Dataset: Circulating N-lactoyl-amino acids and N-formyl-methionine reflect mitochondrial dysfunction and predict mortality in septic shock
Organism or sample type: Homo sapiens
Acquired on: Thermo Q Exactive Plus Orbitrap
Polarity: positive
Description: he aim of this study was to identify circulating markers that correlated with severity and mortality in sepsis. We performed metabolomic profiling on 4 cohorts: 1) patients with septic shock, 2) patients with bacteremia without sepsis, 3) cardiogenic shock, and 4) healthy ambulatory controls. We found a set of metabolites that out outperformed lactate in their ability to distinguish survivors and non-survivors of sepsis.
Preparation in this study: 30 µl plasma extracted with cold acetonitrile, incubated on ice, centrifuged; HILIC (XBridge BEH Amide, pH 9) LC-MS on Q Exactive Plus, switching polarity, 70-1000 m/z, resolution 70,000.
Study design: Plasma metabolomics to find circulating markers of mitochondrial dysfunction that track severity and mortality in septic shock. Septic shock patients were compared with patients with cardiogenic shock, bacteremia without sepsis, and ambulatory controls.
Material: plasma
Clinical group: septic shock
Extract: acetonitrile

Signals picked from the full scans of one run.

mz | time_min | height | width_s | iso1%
131.049 | 2.46 | 2.1e5 | 21 | -
273.059 | 2.46 | 1.6e5 | 11 | -
134.033 | 2.46 | 1.5e5 | 10 | -
85.076 | 2.46 | 1.0e5 | 13 | -
350.117 | 2.46 | 1.0e5 | 22 | -
206.081 | 2.46 | 9.8e4 | 21 | -
203.150 | 2.48 | 2.9e5 | 10 | -
141.004 | 2.48 | 1.4e5 | 11 | -
289.033 | 2.48 | 8.8e4 | 10 | -
367.195 | 2.48 | 8.6e4 | 7 | -
170.054 | 2.50 | 1.5e6 | 7 | 4
179.079 | 2.50 | 3.9e5 | 10 | -
183.053 | 2.52 | 8.0e5 | 9 | 7
311.169 | 2.52 | 4.4e5 | 7 | -
186.028 | 2.52 | 1.6e5 | 10 | -
265.116 | 2.52 | 1.5e5 | 16 | -
184.109 | 2.52 | 9.9e4 | 24 | -
102.055 | 2.52 | 8.4e4 | 34 | -
227.139 | 2.54 | 9.2e5 | 13 | 12
162.986 | 2.54 | 1.5e5 | 9 | -
194.118 | 2.54 | 1.2e5 | 67 | -
168.077 | 2.54 | 1.1e5 | 12 | -
121.067 | 2.54 | 8.8e4 | 4 | -
302.233 | 2.56 | 3.9e5 | 21 | -
386.290 | 2.56 | 2.5e5 | 31 | 22
336.217 | 2.56 | 1.7e5 | 19 | 26
208.106 | 2.56 | 1.6e5 | 9 | -
167.074 | 2.56 | 1.0e5 | 6 | -
111.020 | 2.58 | 4.4e5 | 10 | -
158.092 | 2.58 | 3.2e5 | 10 | -
305.157 | 2.58 | 2.7e5 | 12 | 14
121.077 | 2.58 | 2.1e5 | 8 | 15
316.130 | 2.58 | 1.9e5 | 7 | -
112.018 | 2.58 | 1.7e5 | 8 | -
388.306 | 2.58 | 1.5e5 | 24 | -
122.075 | 2.60 | 6.5e5 | 10 | 17
83.022 | 2.60 | 1.6e5 | 8 | -
184.040 | 2.60 | 8.1e4 | 12 | -
160.043 | 2.62 | 5.4e5 | 29 | 7
122.069 | 2.62 | 4.4e5 | 10 | -
257.165 | 2.62 | 3.1e5 | 12 | 18
182.097 | 2.62 | 2.1e5 | 13 | -
127.087 | 2.62 | 1.4e5 | 10 | -
108.042 | 2.62 | 1.0e5 | 11 | -
102.066 | 2.64 | 1.6e6 | 13 | -
199.083 | 2.64 | 1.4e6 | 12 | 8
312.217 | 2.64 | 7.3e5 | 22 | 17
98.060 | 2.64 | 6.8e5 | 12 | 6
180.088 | 2.64 | 6.7e5 | 11 | 6
221.065 | 2.64 | 6.3e5 | 12 | 8
201.123 | 2.64 | 5.5e5 | 13 | 8
550.171 | 2.64 | 5.3e5 | 12 | 29
188.014 | 2.64 | 5.2e5 | 10 | -
140.082 | 2.64 | 5.2e5 | 25 | 7
356.243 | 2.64 | 4.9e5 | 22 | 22
171.088 | 2.64 | 3.0e5 | 12 | -
122.024 | 2.64 | 3.0e5 | 12 | -
248.168 | 2.64 | 2.9e5 | 22 | 11
256.098 | 2.64 | 2.7e5 | 11 | 14
234.116 | 2.64 | 2.6e5 | 14 | -
90.037 | 2.64 | 2.4e5 | 11 | -
216.067 | 2.64 | 2.4e5 | 10 | -
132.048 | 2.64 | 2.2e5 | 10 | -
359.262 | 2.64 | 2.2e5 | 19 | -
114.037 | 2.64 | 2.1e5 | 29 | -
237.038 | 2.64 | 1.9e5 | 12 | -
196.106 | 2.64 | 1.6e5 | 11 | -
108.048 | 2.64 | 1.6e5 | 11 | -
202.070 | 2.64 | 1.5e5 | 10 | -
152.054 | 2.64 | 1.4e5 | 11 | -
208.112 | 2.64 | 1.4e5 | 13 | -
321.091 | 2.64 | 1.3e5 | 8 | -
225.121 | 2.64 | 1.3e5 | 10 | -
384.274 | 2.64 | 1.2e5 | 28 | -
597.099 | 2.64 | 1.2e5 | 17 | -
113.071 | 2.64 | 1.1e5 | 13 | -
238.141 | 2.64 | 1.0e5 | 16 | -
544.147 | 2.64 | 8.8e4 | 10 | -
330.228 | 2.64 | 8.6e4 | 19 | -
138.053 | 2.64 | 7.7e4 | 8 | -
196.083 | 2.64 | 7.6e4 | 12 | -
139.050 | 2.66 | 1.4e6 | 11 | 7
161.032 | 2.66 | 3.6e5 | 10 | -
198.076 | 2.66 | 1.2e5 | 13 | -
195.116 | 2.66 | 1.2e5 | 11 | -
140.034 | 2.66 | 1.2e5 | 12 | -
214.080 | 2.68 | 2.2e5 | 19 | -
243.149 | 2.68 | 1.0e5 | 12 | -
270.077 | 2.68 | 7.8e4 | 12 | -
267.077 | 2.70 | 7.5e5 | 12 | 11
172.108 | 2.70 | 1.6e5 | 11 | -
628.182 | 2.70 | 1.5e5 | 11 | 32
211.119 | 2.70 | 1.5e5 | 12 | -
85.028 | 2.70 | 1.3e5 | 8 | -
144.066 | 2.70 | 9.7e4 | 13 | -
358.259 | 2.72 | 1.0e6 | 20 | -
209.065 | 2.72 | 7.8e5 | 12 | 6
283.052 | 2.72 | 2.0e5 | 12 | -
199.108 | 2.72 | 1.6e5 | 25 | -
99.055 | 2.72 | 1.4e5 | 82 | -
